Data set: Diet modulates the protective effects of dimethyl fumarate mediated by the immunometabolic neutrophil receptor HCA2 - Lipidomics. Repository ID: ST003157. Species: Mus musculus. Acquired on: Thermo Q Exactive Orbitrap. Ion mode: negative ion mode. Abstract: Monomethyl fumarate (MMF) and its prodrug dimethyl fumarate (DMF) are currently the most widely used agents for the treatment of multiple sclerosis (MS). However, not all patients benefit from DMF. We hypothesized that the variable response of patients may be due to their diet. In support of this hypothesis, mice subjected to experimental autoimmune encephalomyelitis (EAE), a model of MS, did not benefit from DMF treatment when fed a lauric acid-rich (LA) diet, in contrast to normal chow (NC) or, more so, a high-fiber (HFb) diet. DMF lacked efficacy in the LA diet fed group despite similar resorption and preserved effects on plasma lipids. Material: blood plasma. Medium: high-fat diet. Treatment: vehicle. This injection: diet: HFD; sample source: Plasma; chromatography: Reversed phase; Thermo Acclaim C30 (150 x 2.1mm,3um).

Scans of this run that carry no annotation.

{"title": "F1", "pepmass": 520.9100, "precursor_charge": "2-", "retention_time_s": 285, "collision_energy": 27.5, "ions": [[84.180, 41], [91.972, 51], [91.977, 100], [96.461, 48], [102.749, 41], [135.654, 43], [162.155, 52], [258.815, 46], [478.992, 60]]}

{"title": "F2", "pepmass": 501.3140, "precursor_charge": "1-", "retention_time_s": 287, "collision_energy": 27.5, "ions": [[56.025, 3], [91.972, 3], [91.977, 6], [289.314, 4], [397.070, 4], [415.202, 5], [501.314, 100]]}

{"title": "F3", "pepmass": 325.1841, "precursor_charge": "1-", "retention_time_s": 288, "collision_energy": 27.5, "ions": [[57.008, 1], [91.975, 2], [325.184, 100]]}

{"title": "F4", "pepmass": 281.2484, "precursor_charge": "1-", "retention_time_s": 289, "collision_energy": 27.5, "ions": [[281.185, 1], [281.249, 100]]}

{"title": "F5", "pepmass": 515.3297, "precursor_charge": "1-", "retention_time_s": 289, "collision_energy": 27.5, "ions": [[76.083, 3], [91.973, 8], [91.978, 6], [112.896, 4], [166.202, 4], [429.219, 4], [515.328, 100]]}

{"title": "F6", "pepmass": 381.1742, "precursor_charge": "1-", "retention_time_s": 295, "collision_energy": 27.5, "ions": [[91.977, 19], [99.927, 36], [115.922, 19], [116.930, 47], [381.175, 100]]}

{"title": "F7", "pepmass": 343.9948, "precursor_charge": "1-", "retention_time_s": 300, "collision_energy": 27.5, "ions": [[91.972, 8], [91.977, 15], [103.922, 16], [104.930, 9], [133.884, 6], [158.964, 13], [162.998, 7], [195.093, 8], [227.986, 18], [245.995, 20], [256.015, 43], [300.005, 100], [343.994, 64]]}

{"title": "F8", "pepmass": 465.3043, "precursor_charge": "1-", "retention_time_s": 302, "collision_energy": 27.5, "ions": [[96.961, 18], [465.305, 100]]}

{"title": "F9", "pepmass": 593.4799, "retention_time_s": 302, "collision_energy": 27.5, "ions": [[91.972, 6], [91.977, 15], [134.903, 6], [248.210, 6], [289.308, 7], [310.128, 7], [315.254, 19], [438.456, 7], [465.305, 10], [575.470, 13], [593.479, 100]]}

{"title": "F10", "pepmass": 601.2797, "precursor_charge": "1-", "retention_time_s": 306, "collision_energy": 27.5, "ions": [[91.976, 11], [96.961, 5], [179.184, 4], [300.244, 3], [465.304, 100], [483.422, 4], [580.758, 4]]}

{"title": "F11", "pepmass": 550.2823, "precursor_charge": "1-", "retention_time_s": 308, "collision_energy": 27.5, "ions": [[61.988, 3], [65.077, 2], [91.973, 5], [96.961, 7], [165.080, 3], [465.305, 100], [532.027, 3], [550.284, 19]]}

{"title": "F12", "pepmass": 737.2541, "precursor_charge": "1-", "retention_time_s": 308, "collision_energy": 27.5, "ions": [[52.984, 3], [91.976, 12], [239.215, 4], [404.993, 5], [445.535, 4], [465.304, 100], [533.290, 17]]}

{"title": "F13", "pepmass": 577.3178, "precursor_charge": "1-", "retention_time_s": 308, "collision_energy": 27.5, "ions": [[53.022, 2], [91.974, 10], [96.961, 4], [169.078, 3], [313.144, 3], [465.304, 100], [577.324, 4]]}

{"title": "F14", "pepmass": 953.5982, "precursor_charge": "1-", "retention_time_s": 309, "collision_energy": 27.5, "ions": [[90.118, 21], [91.973, 51], [91.979, 40], [95.064, 27], [465.306, 100]]}

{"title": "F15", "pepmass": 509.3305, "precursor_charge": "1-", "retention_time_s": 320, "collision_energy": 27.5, "ions": [[80.966, 64], [91.970, 17], [91.975, 50], [509.328, 100]]}

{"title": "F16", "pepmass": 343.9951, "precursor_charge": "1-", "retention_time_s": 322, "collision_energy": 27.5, "ions": [[76.043, 11], [91.974, 67], [103.922, 16], [104.930, 12], [124.886, 13], [128.050, 12], [158.963, 23], [227.983, 21], [243.281, 14], [245.994, 22], [256.015, 46], [300.004, 100], [303.935, 14], [343.995, 88]]}

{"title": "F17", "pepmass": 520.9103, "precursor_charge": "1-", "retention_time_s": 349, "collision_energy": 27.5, "ions": [[58.010, 53], [91.976, 100], [103.085, 65], [136.023, 57], [207.175, 63], [501.743, 55], [510.704, 65]]}

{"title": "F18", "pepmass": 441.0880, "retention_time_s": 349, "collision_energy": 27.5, "ions": [[91.064, 7], [91.976, 18], [96.923, 5], [398.024, 7], [441.089, 100]]}

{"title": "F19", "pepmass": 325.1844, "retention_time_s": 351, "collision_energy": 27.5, "ions": [[79.919, 1], [91.972, 1], [91.978, 2], [183.013, 1], [325.184, 100]]}

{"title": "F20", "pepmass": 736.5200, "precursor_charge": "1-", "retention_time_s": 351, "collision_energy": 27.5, "ions": [[81.840, 5], [91.976, 1], [736.520, 100]]}

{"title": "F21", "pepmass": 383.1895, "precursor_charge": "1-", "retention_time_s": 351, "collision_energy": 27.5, "ions": [[84.939, 2], [91.974, 1], [99.927, 20], [100.935, 5], [115.922, 13], [116.930, 58], [117.938, 2], [297.245, 1], [311.206, 1], [321.189, 1], [339.200, 5], [353.179, 4], [365.180, 1], [371.189, 6], [379.156, 1], [383.190, 100]]}

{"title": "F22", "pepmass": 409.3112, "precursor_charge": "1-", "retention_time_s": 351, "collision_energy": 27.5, "ions": [[91.977, 2], [99.927, 1], [116.930, 3], [147.995, 1], [256.805, 1], [409.311, 100]]}

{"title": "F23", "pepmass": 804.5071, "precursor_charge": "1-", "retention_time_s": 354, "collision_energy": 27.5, "ions": [[70.076, 11], [91.976, 28], [158.855, 17], [286.334, 13], [307.944, 15], [356.720, 13], [375.081, 14], [669.842, 14], [736.518, 100]]}

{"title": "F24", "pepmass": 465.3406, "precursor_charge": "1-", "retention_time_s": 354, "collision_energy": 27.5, "ions": [[91.976, 24], [114.109, 12], [256.809, 14], [284.215, 15], [340.025, 13], [371.171, 13], [455.462, 14], [465.345, 100]]}

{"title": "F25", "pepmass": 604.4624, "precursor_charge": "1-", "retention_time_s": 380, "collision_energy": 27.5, "ions": [[59.905, 2], [90.011, 3], [91.973, 9], [91.979, 6], [107.031, 3], [170.938, 3], [174.945, 3], [350.238, 9], [442.487, 3], [601.018, 4], [604.462, 100]]}

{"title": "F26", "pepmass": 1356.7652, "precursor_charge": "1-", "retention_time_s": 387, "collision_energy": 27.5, "ions": [[108.004, 29], [158.047, 38], [174.054, 32], [255.010, 30], [306.083, 74], [627.096, 36], [853.750, 31], [860.581, 31], [1356.751, 100]]}

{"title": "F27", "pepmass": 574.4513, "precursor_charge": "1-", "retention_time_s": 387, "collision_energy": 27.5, "ions": [[91.976, 9], [236.923, 3], [563.760, 3], [574.451, 100]]}

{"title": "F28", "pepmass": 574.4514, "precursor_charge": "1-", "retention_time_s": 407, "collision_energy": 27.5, "ions": [[74.070, 4], [75.029, 5], [91.974, 8], [137.095, 4], [278.941, 4], [302.882, 4], [320.996, 4], [574.452, 100]]}

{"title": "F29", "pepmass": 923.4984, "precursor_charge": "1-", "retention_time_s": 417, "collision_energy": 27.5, "ions": [[91.978, 30], [94.081, 9], [112.987, 100], [180.974, 12], [451.244, 10], [539.451, 10], [597.734, 11], [808.151, 10]]}

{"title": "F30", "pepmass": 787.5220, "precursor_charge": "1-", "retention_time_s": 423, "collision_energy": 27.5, "ions": [[71.102, 13], [91.976, 62], [112.987, 100], [221.257, 19], [583.472, 15], [583.934, 21], [612.833, 17]]}

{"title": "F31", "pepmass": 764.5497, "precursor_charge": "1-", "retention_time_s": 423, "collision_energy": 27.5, "ions": [[84.954, 5], [91.975, 11], [129.832, 2], [154.985, 2], [286.704, 3], [303.233, 7], [332.396, 2], [764.551, 100]]}

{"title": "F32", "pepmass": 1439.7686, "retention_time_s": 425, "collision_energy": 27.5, "ions": [[101.026, 6], [113.025, 7], [158.047, 18], [184.023, 11], [202.073, 7], [234.862, 7], [288.766, 7], [306.083, 60], [307.087, 14], [328.066, 40], [627.185, 6], [702.739, 7], [860.610, 11], [861.609, 9], [1063.684, 11], [1064.697, 23], [1370.787, 13], [1371.780, 100]]}

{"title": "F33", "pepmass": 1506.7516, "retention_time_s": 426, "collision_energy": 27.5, "ions": [[106.873, 13], [122.379, 14], [126.816, 14], [158.047, 17], [191.437, 15], [238.677, 14], [306.085, 63], [328.066, 40], [343.464, 13], [370.026, 16], [866.013, 17], [1063.690, 23], [1292.736, 16], [1370.778, 100]]}

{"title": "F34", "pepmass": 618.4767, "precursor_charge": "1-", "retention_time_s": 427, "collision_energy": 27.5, "ions": [[63.928, 3], [78.949, 2], [91.973, 7], [91.978, 3], [344.390, 3], [364.252, 7], [448.860, 3], [466.991, 3], [618.477, 100]]}

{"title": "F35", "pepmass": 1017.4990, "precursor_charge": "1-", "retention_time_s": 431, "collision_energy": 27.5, "ions": [[91.973, 8], [101.909, 6], [112.987, 100], [180.974, 18], [208.213, 7], [248.960, 13], [250.895, 9], [333.255, 8], [508.317, 9]]}

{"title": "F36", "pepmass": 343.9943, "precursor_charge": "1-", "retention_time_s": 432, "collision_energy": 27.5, "ions": [[91.974, 69], [103.921, 29], [256.015, 41], [300.004, 100], [343.996, 81]]}

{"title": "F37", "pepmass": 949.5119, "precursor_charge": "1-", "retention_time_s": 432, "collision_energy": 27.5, "ions": [[83.059, 4], [91.974, 24], [112.987, 100], [180.974, 9], [304.912, 5], [576.609, 5], [618.152, 5]]}

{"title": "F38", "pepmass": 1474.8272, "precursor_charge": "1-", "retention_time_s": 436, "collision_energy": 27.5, "ions": [[106.949, 72], [140.061, 68], [213.910, 79], [247.237, 86], [365.254, 68], [405.156, 81], [454.178, 80], [638.124, 81], [1239.019, 100]]}

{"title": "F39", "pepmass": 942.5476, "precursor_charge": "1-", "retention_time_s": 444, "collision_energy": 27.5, "ions": [[91.972, 4], [91.978, 8], [112.987, 100], [517.150, 3], [649.573, 3], [926.366, 3]]}

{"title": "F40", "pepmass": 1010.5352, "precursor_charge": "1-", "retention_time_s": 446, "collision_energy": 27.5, "ions": [[91.977, 15], [112.987, 100], [114.042, 3], [152.842, 4], [168.982, 3], [279.721, 4], [507.419, 4], [599.214, 3], [607.715, 4], [667.592, 4], [844.224, 4]]}

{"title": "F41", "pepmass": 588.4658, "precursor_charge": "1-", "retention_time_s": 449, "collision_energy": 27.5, "ions": [[50.926, 3], [91.977, 15], [124.119, 4], [248.955, 5], [380.133, 4], [459.929, 4], [588.467, 100]]}

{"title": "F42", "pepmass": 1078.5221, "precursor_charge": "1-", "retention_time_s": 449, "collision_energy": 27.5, "ions": [[91.971, 13], [91.978, 25], [96.050, 5], [112.987, 100], [114.931, 7], [164.071, 5], [180.974, 9], [307.967, 7]]}

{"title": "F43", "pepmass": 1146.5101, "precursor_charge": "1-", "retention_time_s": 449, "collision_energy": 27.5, "ions": [[91.972, 20], [91.978, 42], [95.871, 13], [112.987, 100], [180.975, 23], [391.251, 13], [445.406, 14], [809.681, 15], [818.204, 13], [894.685, 15], [926.183, 15], [1020.255, 14]]}

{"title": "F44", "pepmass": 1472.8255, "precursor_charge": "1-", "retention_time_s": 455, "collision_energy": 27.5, "ions": [[125.852, 7], [142.051, 9], [154.052, 10], [158.047, 24], [262.095, 10], [264.780, 10], [265.309, 9], [306.083, 100], [638.553, 16], [735.027, 9], [962.666, 12], [1165.742, 26], [1472.835, 75]]}

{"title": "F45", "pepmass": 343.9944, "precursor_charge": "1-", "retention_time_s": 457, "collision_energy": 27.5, "ions": [[66.946, 25], [91.973, 76], [91.979, 58], [96.860, 30], [171.013, 31], [256.016, 66], [300.005, 100], [343.996, 85]]}

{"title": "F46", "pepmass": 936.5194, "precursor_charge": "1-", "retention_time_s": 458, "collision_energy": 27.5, "ions": [[75.050, 4], [77.974, 5], [91.972, 14], [91.979, 15], [112.987, 100], [146.958, 5], [180.974, 6], [272.285, 5], [315.707, 8], [352.175, 5], [631.842, 6]]}

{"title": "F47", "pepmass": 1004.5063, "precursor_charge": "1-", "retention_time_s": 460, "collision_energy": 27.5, "ions": [[91.975, 47], [91.980, 10], [112.987, 100], [683.885, 11]]}

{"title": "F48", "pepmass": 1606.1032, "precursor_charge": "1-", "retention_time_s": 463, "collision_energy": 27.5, "ions": [[168.044, 6], [169.712, 4], [177.817, 4], [253.218, 22], [260.737, 5], [272.950, 5], [279.233, 100], [280.236, 18], [303.233, 48], [304.236, 14], [331.401, 6], [364.236, 5], [723.926, 6], [740.520, 11], [741.526, 11], [790.544, 11], [791.545, 10], [1525.211, 7]]}

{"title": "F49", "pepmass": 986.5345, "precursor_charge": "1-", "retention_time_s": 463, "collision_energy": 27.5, "ions": [[73.101, 3], [91.975, 13], [91.980, 3], [112.987, 100], [228.180, 3], [228.245, 3], [286.170, 3], [338.151, 4], [360.241, 3], [518.230, 3], [749.846, 4], [825.099, 3], [899.518, 3]]}

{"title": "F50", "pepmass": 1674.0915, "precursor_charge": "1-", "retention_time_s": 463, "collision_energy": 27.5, "ions": [[156.928, 45], [171.433, 43], [186.333, 57], [232.860, 46], [279.232, 100], [283.866, 59], [387.312, 59], [1135.036, 77], [1320.866, 80], [1398.146, 84]]}

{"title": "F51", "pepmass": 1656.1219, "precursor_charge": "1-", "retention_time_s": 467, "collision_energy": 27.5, "ions": [[118.035, 2], [130.563, 2], [142.280, 2], [226.643, 4], [248.597, 4], [255.672, 3], [279.233, 59], [280.235, 9], [295.737, 4], [303.233, 100], [304.238, 23], [311.080, 4], [447.074, 4], [504.310, 12], [790.540, 25], [791.541, 10], [889.076, 6]]}

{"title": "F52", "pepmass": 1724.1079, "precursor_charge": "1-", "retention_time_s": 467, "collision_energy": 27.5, "ions": [[147.884, 19], [199.929, 22], [208.035, 22], [279.234, 37], [303.233, 100], [776.613, 32], [967.666, 29], [1194.086, 35], [1407.319, 36], [1666.979, 43]]}

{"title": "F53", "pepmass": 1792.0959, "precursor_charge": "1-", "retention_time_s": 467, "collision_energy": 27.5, "ions": [[143.235, 57], [183.800, 63], [193.612, 77], [198.647, 68], [248.183, 69], [303.235, 89], [730.987, 100], [841.509, 89], [899.742, 97], [1083.741, 98], [1224.705, 92]]}

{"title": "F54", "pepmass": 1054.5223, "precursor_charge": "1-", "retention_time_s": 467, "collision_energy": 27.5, "ions": [[78.101, 4], [91.976, 20], [112.987, 100], [180.974, 6]]}

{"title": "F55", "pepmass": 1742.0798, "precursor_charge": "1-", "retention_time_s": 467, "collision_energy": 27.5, "ions": [[125.995, 56], [163.611, 70], [188.792, 81], [195.051, 81], [197.383, 74], [208.929, 80], [279.233, 100], [310.150, 77], [376.379, 78], [402.907, 99]]}

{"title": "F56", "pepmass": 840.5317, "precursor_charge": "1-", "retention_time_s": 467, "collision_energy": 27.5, "ions": [[91.972, 46], [91.978, 53], [207.206, 8], [279.234, 46], [303.233, 100], [348.348, 8], [509.586, 9], [509.660, 9], [549.194, 9]]}

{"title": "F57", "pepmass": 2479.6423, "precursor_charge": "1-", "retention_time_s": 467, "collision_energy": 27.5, "ions": [[287.547, 66], [527.328, 72], [541.449, 74], [1363.934, 94], [1857.187, 100]]}

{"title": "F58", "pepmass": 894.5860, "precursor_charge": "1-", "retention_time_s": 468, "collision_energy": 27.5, "ions": [[77.884, 8], [89.025, 100], [91.974, 53], [138.122, 9], [279.233, 13], [303.235, 26], [446.384, 12], [732.315, 11]]}

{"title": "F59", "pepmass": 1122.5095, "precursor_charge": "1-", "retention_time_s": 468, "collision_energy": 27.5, "ions": [[81.097, 9], [91.972, 25], [91.979, 32], [112.987, 100], [166.972, 10], [178.880, 9], [180.974, 15], [269.045, 10], [886.179, 10], [960.576, 11]]}

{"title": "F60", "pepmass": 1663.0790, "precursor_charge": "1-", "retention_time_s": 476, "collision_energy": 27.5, "ions": [[132.430, 11], [132.742, 12], [147.401, 12], [219.223, 18], [241.011, 22], [241.209, 17], [253.551, 16], [255.232, 18], [303.234, 19], [349.380, 17], [420.499, 19], [440.141, 16], [602.831, 23], [775.100, 20], [857.526, 100], [1244.300, 25]]}

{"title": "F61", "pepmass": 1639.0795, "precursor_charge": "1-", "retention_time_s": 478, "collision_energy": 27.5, "ions": [[197.297, 5], [209.492, 5], [213.446, 5], [215.615, 5], [237.696, 5], [238.962, 5], [241.013, 18], [255.234, 19], [279.867, 6], [303.233, 20], [385.224, 6], [391.226, 13], [471.889, 6], [553.279, 17], [824.096, 7], [857.520, 100], [1285.859, 10], [1358.551, 9]]}

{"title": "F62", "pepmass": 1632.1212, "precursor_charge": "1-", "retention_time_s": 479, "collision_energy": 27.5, "ions": [[113.798, 6], [119.339, 7], [125.016, 7], [261.654, 9], [279.233, 100], [280.237, 14], [303.233, 35], [364.084, 11], [374.752, 10], [759.271, 13], [1262.483, 16]]}

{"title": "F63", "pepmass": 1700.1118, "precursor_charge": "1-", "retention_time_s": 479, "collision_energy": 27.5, "ions": [[126.386, 44], [220.085, 56], [264.177, 55], [279.233, 100], [338.857, 65], [354.355, 57], [618.413, 76], [1437.000, 94]]}

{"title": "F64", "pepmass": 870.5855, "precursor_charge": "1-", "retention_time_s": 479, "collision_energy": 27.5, "ions": [[89.025, 100], [91.972, 15], [91.978, 22], [279.233, 36], [335.014, 10]]}

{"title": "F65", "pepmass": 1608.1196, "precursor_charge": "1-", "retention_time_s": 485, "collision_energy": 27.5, "ions": [[150.834, 3], [181.913, 4], [253.917, 5], [279.233, 100], [747.338, 6], [766.542, 15], [790.974, 6], [977.890, 6], [989.386, 6], [1003.390, 7]]}

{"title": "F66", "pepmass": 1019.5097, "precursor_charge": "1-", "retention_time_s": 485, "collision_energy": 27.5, "ions": [[75.929, 11], [91.975, 68], [107.002, 12], [168.873, 12], [188.001, 15], [190.809, 11], [226.085, 15], [241.012, 39], [271.216, 14], [281.249, 44], [301.847, 13], [303.233, 41], [417.241, 21], [525.916, 12], [578.019, 12], [579.293, 23], [579.723, 13], [883.536, 100]]}

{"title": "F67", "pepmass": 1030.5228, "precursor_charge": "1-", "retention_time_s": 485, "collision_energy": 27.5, "ions": [[91.975, 48], [112.987, 100], [180.974, 7], [604.685, 7]]}

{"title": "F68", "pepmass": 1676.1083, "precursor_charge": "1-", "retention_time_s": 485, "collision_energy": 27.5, "ions": [[125.983, 51], [146.925, 56], [149.537, 63], [202.223, 57], [242.505, 60], [259.878, 72], [279.233, 100], [355.433, 80], [361.943, 92], [387.295, 98], [467.330, 88], [514.829, 80], [969.034, 95]]}

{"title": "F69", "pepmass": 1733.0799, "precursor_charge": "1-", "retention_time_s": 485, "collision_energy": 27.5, "ions": [[125.643, 7], [129.175, 7], [130.522, 7], [158.792, 8], [158.956, 10], [204.217, 11], [281.250, 14], [303.233, 21], [304.792, 12], [417.244, 18], [505.161, 12], [883.531, 100], [1220.039, 16], [1414.203, 16]]}

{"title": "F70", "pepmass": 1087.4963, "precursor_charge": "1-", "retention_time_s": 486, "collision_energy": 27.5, "ions": [[91.977, 50], [281.250, 23], [303.233, 30], [330.979, 14], [575.351, 14], [883.538, 100]]}

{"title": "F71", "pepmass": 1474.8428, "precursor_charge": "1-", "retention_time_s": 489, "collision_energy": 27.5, "ions": [[116.037, 7], [142.052, 4], [143.036, 9], [154.052, 8], [158.047, 29], [161.046, 7], [179.057, 6], [202.073, 6], [218.068, 11], [262.095, 8], [306.083, 100], [640.570, 8], [906.443, 5], [964.670, 9], [1037.312, 5], [1043.266, 5], [1167.739, 22], [1474.840, 74]]}

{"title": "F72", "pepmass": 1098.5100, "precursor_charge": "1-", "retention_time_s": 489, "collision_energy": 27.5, "ions": [[91.972, 21], [91.978, 29], [112.987, 100], [119.997, 9], [540.978, 10], [674.096, 12], [692.322, 11], [1069.037, 13]]}

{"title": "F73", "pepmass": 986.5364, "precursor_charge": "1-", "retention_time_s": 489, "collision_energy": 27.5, "ions": [[91.974, 71], [112.987, 100], [243.166, 14], [454.984, 14]]}

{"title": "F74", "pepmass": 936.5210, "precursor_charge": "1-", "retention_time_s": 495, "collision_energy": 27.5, "ions": [[91.972, 14], [91.978, 14], [112.987, 100], [167.102, 6], [177.906, 6], [208.928, 7], [277.782, 6], [457.685, 6], [499.107, 7], [507.129, 7], [546.742, 8], [546.831, 7], [611.770, 7], [768.749, 7], [775.527, 6]]}
